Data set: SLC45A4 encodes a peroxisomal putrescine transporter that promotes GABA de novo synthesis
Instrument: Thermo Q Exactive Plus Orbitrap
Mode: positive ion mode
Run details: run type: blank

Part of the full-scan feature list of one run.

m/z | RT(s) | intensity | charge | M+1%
259.060 | 378 | 5.1e4 | - | -
523.972 | 378 | 4.9e4 | - | -
302.196 | 378 | 3.8e4 | - | -
164.078 | 378 | 3.8e4 | - | -
500.023 | 378 | 3.8e4 | - | -
210.133 | 378 | 3.5e4 | - | -
220.059 | 378 | 3.5e4 | - | -
443.960 | 378 | 2.9e4 | - | -
183.032 | 379 | 1.4e5 | - | -
228.971 | 379 | 4.9e4 | - | -
187.046 | 379 | 4.0e4 | - | -
166.122 | 379 | 3.3e4 | - | -
166.086 | 379 | 6.2e4 | - | -
342.000 | 379 | 5.8e4 | - | -
267.031 | 379 | 4.7e4 | - | -
301.008 | 379 | 3.4e4 | - | -
226.048 | 379 | 1.4e5 | - | -
180.044 | 379 | 3.5e4 | - | -
399.988 | 380 | 4.2e4 | - | -
340.004 | 380 | 3.7e4 | - | -
328.036 | 380 | 3.5e4 | - | -
264.037 | 380 | 3.4e4 | - | -
155.106 | 380 | 3.2e4 | - | -
179.128 | 380 | 4.2e4 | - | -
282.933 | 380 | 3.2e4 | - | -
268.033 | 380 | 3.0e4 | - | -
203.040 | 380 | 4.2e4 | - | -
177.007 | 381 | 1.0e5 | - | -
140.999 | 381 | 3.4e4 | - | -
278.131 | 381 | 3.0e4 | - | -
283.992 | 381 | 9.6e4 | - | -
441.981 | 381 | 8.6e4 | - | -
457.959 | 381 | 7.5e4 | - | -
350.018 | 381 | 3.7e4 | - | -
75.056 | 381 | 3.3e4 | - | -
152.071 | 381 | 3.3e4 | - | -
332.990 | 381 | 3.7e4 | - | -
238.165 | 381 | 3.4e4 | - | -
172.170 | 381 | 3.3e4 | - | -
142.006 | 382 | 3.4e4 | - | -
217.107 | 382 | 1.1e5 | - | -
465.001 | 382 | 3.9e4 | - | -
291.252 | 382 | 3.5e4 | - | -
223.096 | 382 | 3.3e4 | - | -
80.989 | 382 | 5.4e4 | - | -
158.117 | 382 | 5.2e4 | - | -
126.103 | 382 | 3.8e4 | - | -
228.159 | 382 | 3.4e4 | - | -
214.953 | 382 | 3.3e4 | - | -
279.101 | 382 | 3.2e4 | - | -
344.013 | 383 | 1.4e5 | - | -
243.045 | 383 | 8.3e4 | - | -
237.028 | 383 | 4.4e4 | - | -
328.000 | 383 | 4.3e4 | - | -
266.955 | 383 | 3.8e4 | - | -
302.196 | 383 | 3.2e4 | - | -
316.985 | 383 | 6.5e4 | - | -
98.060 | 383 | 3.8e4 | - | -
313.018 | 383 | 3.4e4 | - | -
352.305 | 383 | 3.3e4 | - | -
312.022 | 383 | 3.8e4 | - | -
109.076 | 383 | 3.6e4 | - | -
240.020 | 384 | 5.3e4 | - | -
98.072 | 384 | 4.1e4 | - | -
133.086 | 384 | 3.2e4 | - | -
207.992 | 384 | 5.0e4 | - | -
220.059 | 384 | 3.7e4 | - | -
273.189 | 384 | 3.2e4 | - | -
144.102 | 384 | 3.0e4 | - | -
345.993 | 384 | 6.5e4 | - | -
264.037 | 384 | 3.3e4 | - | -
112.087 | 384 | 3.2e4 | - | -
196.004 | 385 | 8.9e4 | - | -
100.087 | 385 | 1.7e5 | - | -
120.070 | 385 | 1.6e5 | - | -
198.976 | 385 | 3.4e4 | - | -
138.027 | 385 | 3.0e4 | - | -
225.038 | 385 | 3.3e4 | - | -
328.977 | 385 | 3.1e4 | - | -
219.037 | 386 | 5.8e4 | - | -
160.133 | 386 | 3.3e4 | - | -
166.107 | 386 | 4.9e4 | - | -
238.201 | 386 | 4.9e4 | - | -
443.960 | 386 | 3.4e4 | - | -
112.979 | 387 | 9.1e4 | - | -
328.995 | 387 | 4.2e4 | - | -
240.002 | 387 | 1.6e5 | - | -
122.547 | 387 | 3.3e4 | - | -
141.998 | 387 | 5.7e4 | - | -
459.938 | 387 | 3.9e4 | - | -
117.066 | 387 | 3.5e4 | - | -
95.061 | 387 | 3.3e4 | - | -
157.050 | 387 | 3.0e4 | - | -
273.189 | 388 | 3.5e4 | - | -
197.128 | 388 | 3.7e4 | - | -
141.113 | 388 | 6.8e4 | - | -
414.952 | 388 | 3.7e4 | - | -
76.076 | 388 | 3.2e4 | - | -
174.149 | 389 | 3.8e4 | - | -
185.164 | 389 | 3.3e4 | - | -
82.053 | 389 | 3.0e4 | - | -
155.106 | 389 | 3.2e4 | - | -
350.018 | 390 | 3.7e4 | - | -
225.038 | 390 | 3.5e4 | - | -
178.035 | 390 | 3.0e4 | - | -
203.040 | 390 | 4.0e4 | - | -
164.078 | 390 | 3.5e4 | - | -
361.970 | 390 | 5.3e4 | - | -
282.933 | 390 | 3.1e4 | - | -
283.008 | 391 | 1.5e5 | - | -
197.992 | 391 | 1.1e5 | - | -
142.006 | 391 | 3.6e4 | - | -
279.101 | 391 | 3.5e4 | - | -
302.196 | 391 | 3.2e4 | - | -
186.148 | 391 | 3.2e4 | - | -
214.953 | 391 | 3.6e4 | - | -
188.092 | 391 | 3.5e4 | - | -
180.138 | 391 | 3.4e4 | - | -
159.015 | 391 | 4.5e4 | - | -
73.077 | 391 | 3.8e4 | - | -
80.050 | 391 | 3.7e4 | - | -
243.083 | 391 | 3.2e4 | - | -
98.097 | 392 | 5.0e4 | - | -
120.056 | 392 | 4.2e4 | - | -
181.105 | 392 | 3.7e4 | - | -
197.128 | 392 | 3.7e4 | - | -
141.066 | 392 | 3.7e4 | - | -
500.023 | 392 | 3.2e4 | - | -
208.169 | 392 | 3.0e4 | - | -
76.076 | 392 | 4.0e4 | - | -
210.196 | 392 | 3.3e4 | - | -
266.196 | 392 | 3.0e4 | - | -
112.095 | 392 | 9.0e4 | - | -
241.017 | 392 | 5.9e4 | - | -
88.051 | 392 | 2.9e4 | - | -
167.106 | 393 | 4.2e4 | - | -
184.133 | 393 | 4.0e4 | - | -
109.076 | 393 | 3.7e4 | - | -
232.169 | 393 | 3.3e4 | - | -
224.128 | 393 | 3.2e4 | - | -
164.092 | 393 | 3.1e4 | - | -
165.965 | 393 | 4.0e4 | - | -
179.128 | 393 | 3.2e4 | - | -
295.157 | 394 | 3.3e4 | - | -
198.185 | 394 | 4.3e4 | - | -
210.133 | 394 | 3.7e4 | - | -
140.126 | 394 | 1.7e5 | - | -
166.122 | 394 | 3.7e4 | - | -
296.957 | 395 | 4.7e4 | - | -
228.159 | 395 | 3.4e4 | - | -
101.116 | 395 | 3.1e4 | - | -
181.133 | 395 | 3.1e4 | - | -
207.028 | 396 | 1.3e5 | - | -
181.981 | 396 | 4.8e4 | - | -
346.950 | 396 | 4.4e4 | - | -
170.129 | 396 | 3.6e4 | - | -
147.113 | 396 | 3.2e4 | - | -
117.066 | 396 | 2.9e4 | - | -
280.979 | 396 | 7.6e4 | - | -
179.995 | 396 | 7.4e4 | - | -
129.052 | 396 | 4.7e4 | - | -
165.001 | 396 | 1.2e5 | - | -
239.977 | 396 | 4.7e4 | - | -
169.133 | 396 | 3.6e4 | - | -
82.053 | 396 | 3.4e4 | - | -
220.059 | 396 | 3.0e4 | - | -
240.999 | 397 | 1.7e5 | - | -
496.956 | 397 | 9.3e4 | - | -
365.135 | 397 | 6.0e4 | - | -
465.001 | 397 | 5.7e4 | - | -
362.982 | 397 | 5.3e4 | - | -
344.983 | 397 | 5.2e4 | - | -
225.021 | 397 | 4.5e4 | - | -
324.987 | 397 | 3.4e4 | - | -
291.252 | 397 | 3.2e4 | - | -
142.086 | 397 | 2.9e4 | - | -
198.989 | 397 | 1.7e5 | - | -
404.992 | 397 | 1.2e5 | - | -
128.954 | 397 | 9.3e4 | - | -
203.223 | 397 | 8.2e4 | - | -
348.038 | 397 | 7.5e4 | - | -
378.959 | 397 | 4.1e4 | - | -
239.088 | 397 | 3.7e4 | - | -
75.056 | 397 | 3.7e4 | - | -
302.196 | 397 | 3.6e4 | - | -
341.012 | 397 | 3.4e4 | - | -
98.060 | 397 | 3.3e4 | - | -
208.169 | 397 | 3.1e4 | - | -
383.203 | 397 | 1.6e5 | - | -
261.109 | 397 | 1.5e5 | - | -
304.008 | 397 | 5.6e4 | - | -
240.975 | 397 | 5.4e4 | - | -
365.995 | 397 | 4.2e4 | - | -
158.165 | 397 | 3.4e4 | - | -
420.970 | 398 | 1.3e5 | - | -
186.995 | 398 | 7.3e4 | - | -
249.001 | 398 | 5.6e4 | - | -
157.083 | 398 | 5.6e4 | - | -
383.010 | 398 | 4.2e4 | - | -
179.128 | 398 | 3.7e4 | - | -
